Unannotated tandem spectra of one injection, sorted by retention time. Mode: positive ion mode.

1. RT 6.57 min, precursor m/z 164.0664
[
82.014[19],
100.024[100],
105.034[8],
115.087[13],
118.035[36],
121.958[5],
123.040[18],
131.001[2],
132.049[2],
141.051[7],
149.012[6]
]

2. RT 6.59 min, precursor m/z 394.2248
[
119.083[5],
195.968[5],
203.059[7],
227.095[52],
243.091[53],
245.106[73],
257.106[34],
261.101[23],
267.881[5],
275.116[9],
303.299[5],
317.742[5],
335.186[7],
353.199[81],
371.210[100],
394.224[20]
]

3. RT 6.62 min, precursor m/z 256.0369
[
85.995[4],
113.071[100],
130.106[4],
170.025[11],
171.021[89],
173.002[11],
187.016[82],
189.032[73],
191.043[10],
205.027[21],
209.053[29],
212.048[9],
214.030[6],
214.973[7],
215.011[75],
232.986[7],
233.022[33],
256.038[5]
]

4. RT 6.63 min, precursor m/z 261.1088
[
113.071[35],
116.070[13],
172.953[18],
190.964[10],
195.795[12],
201.072[19],
261.107[100]
]

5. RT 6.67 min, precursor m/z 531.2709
[
80.948[7],
90.875[6],
110.051[7],
110.871[6],
123.064[6],
205.050[8],
247.720[8],
360.785[7],
373.168[30],
391.176[8],
411.183[29],
413.198[12],
429.194[100],
431.208[12],
447.204[24]
]

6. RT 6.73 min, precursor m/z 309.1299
[
52.920[2],
57.070[2],
105.917[2],
113.071[3],
137.069[11],
184.027[3],
202.896[11],
203.896[5],
220.906[42],
221.906[17],
222.907[3],
238.916[4],
239.917[2],
243.922[4],
269.272[2],
291.194[2],
309.130[100]
]

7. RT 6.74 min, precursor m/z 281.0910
[
84.960[16],
102.970[3],
189.054[3],
199.039[38],
217.049[100],
235.060[10],
240.065[12]
]

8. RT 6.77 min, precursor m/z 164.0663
[
82.014[20],
100.024[100],
105.033[7],
115.087[26],
118.035[37],
121.958[5],
123.040[18],
131.001[5],
132.049[4],
141.051[8],
149.012[13]
]

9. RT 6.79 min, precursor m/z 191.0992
[
105.963[100],
128.019[15],
140.951[2],
149.024[5],
149.953[38],
167.964[20]
]

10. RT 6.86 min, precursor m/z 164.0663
[
82.014[18],
100.024[100],
105.034[6],
115.087[14],
118.035[32],
121.958[4],
123.040[17],
131.002[2],
141.051[6],
149.012[6]
]

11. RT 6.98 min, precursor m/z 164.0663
[
82.014[19],
100.024[100],
105.034[8],
115.087[12],
118.035[34],
121.958[4],
123.040[17],
131.002[3],
141.051[7],
149.012[5]
]

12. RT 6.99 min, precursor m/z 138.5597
[
55.935[4],
56.942[2],
56.965[100],
72.937[4],
84.015[6],
93.020[3],
97.991[10],
104.036[11],
113.042[15],
113.964[10],
121.040[11],
128.951[9]
]

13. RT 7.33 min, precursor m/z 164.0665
[
82.014[20],
100.024[100],
105.034[12],
115.087[12],
118.035[33],
121.958[3],
123.040[20],
131.002[2],
141.051[6],
149.012[5]
]

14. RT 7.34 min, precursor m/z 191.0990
[
67.935[3],
83.086[3],
95.086[3],
105.963[100],
107.085[4],
109.102[2],
121.101[11],
126.972[3],
128.019[20],
135.117[5],
140.951[12],
145.820[2],
146.974[2],
149.023[15],
149.953[41],
167.964[25],
182.913[2]
]

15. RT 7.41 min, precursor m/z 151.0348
[
78.999[9],
87.004[29],
88.004[82],
96.021[7],
97.009[54],
100.024[13],
108.056[28],
110.020[11],
111.020[100],
113.071[23],
113.964[12],
115.964[25],
119.063[68],
120.025[10],
128.019[14],
131.975[7],
133.975[13],
138.980[12]
]

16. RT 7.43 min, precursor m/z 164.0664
[
82.014[17],
100.024[100],
105.033[12],
115.086[8],
118.035[33],
121.957[2],
123.040[19],
131.002[2],
141.051[7],
149.012[4]
]

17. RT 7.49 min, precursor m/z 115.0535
[
56.050[12],
58.065[100],
87.092[64]
]

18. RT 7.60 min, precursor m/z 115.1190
[
56.050[14],
58.065[100],
87.092[62]
]

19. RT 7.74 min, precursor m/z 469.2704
[
70.903[2],
75.001[2],
76.097[3],
81.977[3],
115.087[3],
133.086[4],
197.103[3],
335.166[22],
336.184[4],
337.182[100],
355.152[4],
355.193[77],
378.207[21],
425.311[2],
451.261[29]
]

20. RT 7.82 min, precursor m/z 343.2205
[
64.953[5],
83.982[6],
120.956[6],
153.044[6],
208.953[6],
297.892[23],
343.221[100]
]

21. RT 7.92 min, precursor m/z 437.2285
[
80.948[7],
185.011[7],
187.025[6],
189.005[21],
203.021[10],
215.057[83],
243.053[6],
257.068[10],
271.083[100],
283.086[6],
284.093[10],
289.094[29],
297.099[11],
299.116[11],
355.180[7],
373.188[78],
389.948[7],
396.205[7]
]

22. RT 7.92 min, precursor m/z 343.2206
[
64.886[5],
95.964[6],
113.071[9],
147.821[7],
148.997[6],
187.109[6],
231.102[12],
297.892[14],
325.807[8],
343.221[100]
]

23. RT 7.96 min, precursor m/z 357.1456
[
91.886[12],
113.071[100],
255.210[20],
273.222[52],
292.914[32],
304.951[18],
357.147[63]
]

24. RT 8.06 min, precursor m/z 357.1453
[
113.071[98],
118.042[20],
193.147[18],
310.831[20],
315.229[100],
316.233[26],
334.818[24],
357.146[70]
]

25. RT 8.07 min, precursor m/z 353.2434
[
54.909[3],
63.968[3],
80.948[5],
90.977[15],
217.050[12],
318.720[3],
353.244[100]
]

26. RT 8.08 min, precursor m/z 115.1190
[
56.050[13],
58.065[100],
87.092[67]
]

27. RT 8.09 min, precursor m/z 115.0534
[
56.050[14],
58.065[100],
87.092[66]
]

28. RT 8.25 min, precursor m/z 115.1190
[
56.050[13],
58.065[100],
87.092[65]
]

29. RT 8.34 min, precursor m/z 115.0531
[
56.050[14],
58.065[100],
87.092[66]
]

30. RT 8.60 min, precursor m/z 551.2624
[
308.885[4],
523.269[32],
531.717[4],
532.461[4],
551.266[100]
]

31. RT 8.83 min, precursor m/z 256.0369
[
50.051[5],
58.950[5],
91.916[6],
113.071[95],
168.854[6],
171.022[100],
173.082[7],
187.017[78],
189.032[60],
205.027[11],
211.033[7],
212.047[9],
214.108[24],
215.012[66],
215.066[8],
233.022[30],
256.037[8]
]

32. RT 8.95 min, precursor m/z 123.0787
[
81.045[7],
82.053[100],
123.079[9]
]

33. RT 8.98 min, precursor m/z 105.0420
[
55.018[8],
64.016[100],
64.018[16],
105.045[14]
]

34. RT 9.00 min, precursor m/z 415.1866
[
53.924[5],
57.070[25],
84.933[7],
116.053[100],
172.116[93],
312.360[7],
326.347[7]
]

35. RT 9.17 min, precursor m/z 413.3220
[
155.885[1],
247.003[2],
301.867[2],
313.377[1],
353.714[1],
371.162[34],
372.166[24],
373.165[2],
413.324[100]
]

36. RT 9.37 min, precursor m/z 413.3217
[
67.923[1],
101.986[1],
107.967[2],
139.072[1],
247.833[2],
371.162[26],
372.165[18],
372.933[2],
375.035[2],
413.323[100]
]

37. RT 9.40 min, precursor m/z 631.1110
[
52.959[4],
68.977[6],
69.043[5],
82.078[6],
88.033[5],
90.977[94],
158.964[100],
191.144[6],
226.952[30],
342.079[7],
389.997[7],
407.383[7],
614.960[7]
]

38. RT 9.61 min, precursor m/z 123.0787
[
54.034[2],
81.045[5],
82.053[100],
95.060[3],
123.079[5]
]

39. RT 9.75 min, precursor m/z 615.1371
[
62.022[2],
73.047[3],
90.977[5],
91.057[25],
93.055[4],
158.964[6],
167.055[4],
169.053[5],
239.095[3],
241.090[3],
242.925[4],
286.011[4],
287.006[7],
357.069[15],
358.068[4],
459.660[4],
615.138[100]
]

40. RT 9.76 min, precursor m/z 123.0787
[
81.045[5],
82.053[100],
123.079[6]
]

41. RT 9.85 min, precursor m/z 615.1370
[
90.977[11],
91.057[12],
93.054[8],
107.967[8],
148.058[7],
158.964[12],
189.235[8],
195.879[7],
282.964[7],
357.068[11],
395.205[7],
615.138[100]
]

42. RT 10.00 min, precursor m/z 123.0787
[
81.045[6],
82.053[100],
95.060[3],
123.079[5]
]

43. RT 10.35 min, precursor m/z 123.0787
[
54.034[3],
81.045[8],
82.053[100],
95.060[5],
123.079[4]
]

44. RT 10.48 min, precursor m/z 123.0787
[
81.045[5],
82.053[100],
123.080[6]
]

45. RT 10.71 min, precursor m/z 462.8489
[
72.015[4],
90.977[100],
122.925[18],
158.964[50],
193.973[6],
194.173[4],
221.239[5],
224.997[5],
226.951[6],
294.252[4]
]

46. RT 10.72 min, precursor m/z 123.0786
[
81.045[5],
82.052[100],
95.060[2],
123.080[5]
]

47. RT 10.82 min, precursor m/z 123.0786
[
81.045[6],
82.053[100],
95.061[3],
123.079[4]
]

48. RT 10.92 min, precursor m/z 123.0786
[
81.045[6],
82.052[100],
95.060[2],
123.079[6]
]

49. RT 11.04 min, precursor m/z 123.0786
[
81.045[5],
82.053[100],
123.079[5]
]

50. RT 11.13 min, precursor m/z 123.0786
[
81.045[4],
82.053[100],
123.080[5]
]

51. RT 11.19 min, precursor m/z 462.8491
[
90.977[100],
122.925[14],
158.964[56],
248.880[8],
257.755[9]
]

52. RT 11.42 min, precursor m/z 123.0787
[
54.034[2],
81.045[7],
82.053[100],
95.060[3],
123.079[6]
]

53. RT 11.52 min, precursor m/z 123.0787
[
81.045[5],
82.053[100],
123.080[6]
]

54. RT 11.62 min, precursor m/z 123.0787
[
81.045[5],
82.053[100],
123.080[5]
]

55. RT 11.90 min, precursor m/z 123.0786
[
54.034[2],
56.050[3],
81.045[6],
82.053[100],
83.060[4],
95.060[2],
104.071[4],
123.079[8]
]

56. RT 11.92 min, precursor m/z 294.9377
[
80.948[7],
90.977[94],
113.071[47],
158.964[22],
169.026[56],
184.890[40],
185.021[41],
185.888[5],
187.037[25],
203.031[8],
210.053[6],
212.996[4],
213.016[100],
216.114[4],
226.025[13],
228.041[4],
231.026[61],
254.043[21]
]

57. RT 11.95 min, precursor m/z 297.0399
[
85.076[3],
99.055[3],
113.071[73],
171.021[52],
186.009[3],
187.016[34],
189.032[27],
205.027[8],
212.048[9],
215.011[100],
228.019[29],
228.042[3],
229.027[4],
230.035[4],
233.022[45],
251.035[3],
256.037[13],
274.025[14]
]

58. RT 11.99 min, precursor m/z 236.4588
[
125.964[13],
131.951[6],
134.959[10],
143.975[8],
149.961[7],
150.990[33],
154.967[15],
166.984[27],
169.000[7],
172.977[61],
173.077[100],
190.988[16],
191.088[65],
194.980[24],
195.993[7],
196.093[15],
213.940[7],
214.103[4]
]

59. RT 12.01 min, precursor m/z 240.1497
[
84.960[17],
113.071[4],
144.082[10],
157.975[2],
167.886[2],
175.074[7],
175.985[5],
183.111[22],
184.889[2],
189.054[3],
192.116[100],
193.086[4],
199.039[11],
202.899[6],
204.125[6],
217.049[32],
235.060[4]
]

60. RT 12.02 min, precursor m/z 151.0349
[
78.999[13],
82.014[8],
87.004[15],
88.004[97],
97.009[51],
100.024[20],
108.056[41],
110.008[5],
110.020[5],
111.020[100],
113.071[26],
113.963[8],
115.964[29],
118.035[5],
119.063[90],
128.019[24],
133.974[16],
138.980[14]
]

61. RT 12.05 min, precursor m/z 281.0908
[
84.960[20],
102.970[3],
189.054[3],
199.039[45],
217.049[100],
235.060[9],
240.065[14]
]

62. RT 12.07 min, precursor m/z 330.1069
[
113.071[16],
170.023[19],
171.022[15],
215.013[18],
225.881[58],
226.878[58],
233.024[16],
234.040[66],
237.890[29],
239.897[22],
243.892[39],
244.889[68],
247.877[15],
265.874[79],
266.873[100],
283.886[91],
284.845[24],
284.884[81]
]

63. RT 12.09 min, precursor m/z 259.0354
[
84.960[12],
113.071[66],
149.012[23],
174.020[10],
175.999[12],
177.007[40],
189.017[100],
190.018[13],
190.996[15],
191.995[12],
194.010[18],
194.911[11],
195.017[10],
199.039[18],
207.028[27],
212.033[11],
217.049[39],
236.020[19]
]

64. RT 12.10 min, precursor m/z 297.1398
[
113.071[54],
170.025[9],
171.021[20],
173.077[8],
183.061[8],
187.016[13],
189.032[10],
201.072[100],
214.015[7],
215.011[36],
219.083[10],
224.088[12],
228.019[33],
232.928[23],
233.022[18],
234.040[8],
250.938[12],
274.025[15]
]

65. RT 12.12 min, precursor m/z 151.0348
[
67.935[9],
78.999[11],
87.004[35],
88.004[89],
96.020[21],
97.009[48],
100.024[20],
108.056[32],
110.020[11],
111.020[100],
113.071[33],
113.964[17],
115.964[25],
119.063[81],
128.019[25],
133.974[15],
138.980[16],
140.951[10]
]

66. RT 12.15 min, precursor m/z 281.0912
[
84.960[18],
102.970[3],
189.054[3],
199.039[45],
217.049[100],
235.060[9],
240.065[12]
]

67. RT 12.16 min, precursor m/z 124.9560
[
60.958[41],
72.009[18],
81.014[100],
83.060[10],
90.020[83],
99.025[6],
102.022[5],
104.030[4]
]

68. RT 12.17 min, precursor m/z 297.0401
[
113.071[100],
170.025[12],
171.021[45],
187.016[30],
189.032[21],
201.072[74],
214.975[20],
215.011[78],
219.083[8],
224.088[10],
228.019[57],
230.035[9],
232.927[15],
232.985[14],
233.021[38],
250.938[11],
256.037[9],
274.025[25]
]

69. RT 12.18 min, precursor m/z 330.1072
[
90.977[34],
113.071[53],
171.022[40],
187.016[29],
189.032[12],
214.973[36],
215.011[61],
233.022[23],
234.040[100],
237.890[11],
237.911[13],
244.889[14],
252.051[28],
257.057[11],
265.889[26],
266.873[40],
284.846[38],
284.883[15]
]

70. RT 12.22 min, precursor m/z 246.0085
[
84.960[9],
113.071[12],
115.087[3],
116.952[8],
134.962[6],
162.974[10],
176.972[8],
180.955[27],
180.984[13],
195.072[8],
203.972[3],
204.019[3],
204.983[44],
205.057[14],
222.993[100],
223.067[48],
228.232[3],
246.009[18]
]

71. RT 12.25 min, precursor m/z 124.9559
[
60.958[44],
72.009[9],
79.054[2],
81.014[84],
81.045[2],
83.060[14],
84.044[3],
90.020[100],
97.065[3],
99.025[9],
101.025[2],
102.022[9],
107.086[3],
120.032[3]
]

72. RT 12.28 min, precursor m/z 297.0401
[
113.071[75],
171.021[49],
187.016[34],
189.032[27],
201.072[42],
205.027[8],
212.048[7],
214.976[17],
215.011[100],
219.083[5],
224.088[5],
228.019[30],
230.035[5],
231.900[5],
232.986[11],
233.022[41],
256.038[12],
274.025[17]
]

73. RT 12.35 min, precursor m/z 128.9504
[
76.001[3],
77.001[7],
84.015[3],
85.007[85],
86.006[100],
88.076[12],
93.020[2],
94.012[19],
95.012[17],
97.015[8],
108.023[5],
109.022[4],
111.968[49],
112.099[2],
122.019[5]
]

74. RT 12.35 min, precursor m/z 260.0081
[
113.071[100],
114.079[22],
149.012[8],
155.013[3],
155.975[8],
173.001[3],
173.024[10],
177.007[9],
188.024[17],
191.012[7],
191.034[2],
207.875[3],
208.014[3],
225.886[7]
]

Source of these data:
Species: Equus quagga boehmi
MS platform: Q Exactive
This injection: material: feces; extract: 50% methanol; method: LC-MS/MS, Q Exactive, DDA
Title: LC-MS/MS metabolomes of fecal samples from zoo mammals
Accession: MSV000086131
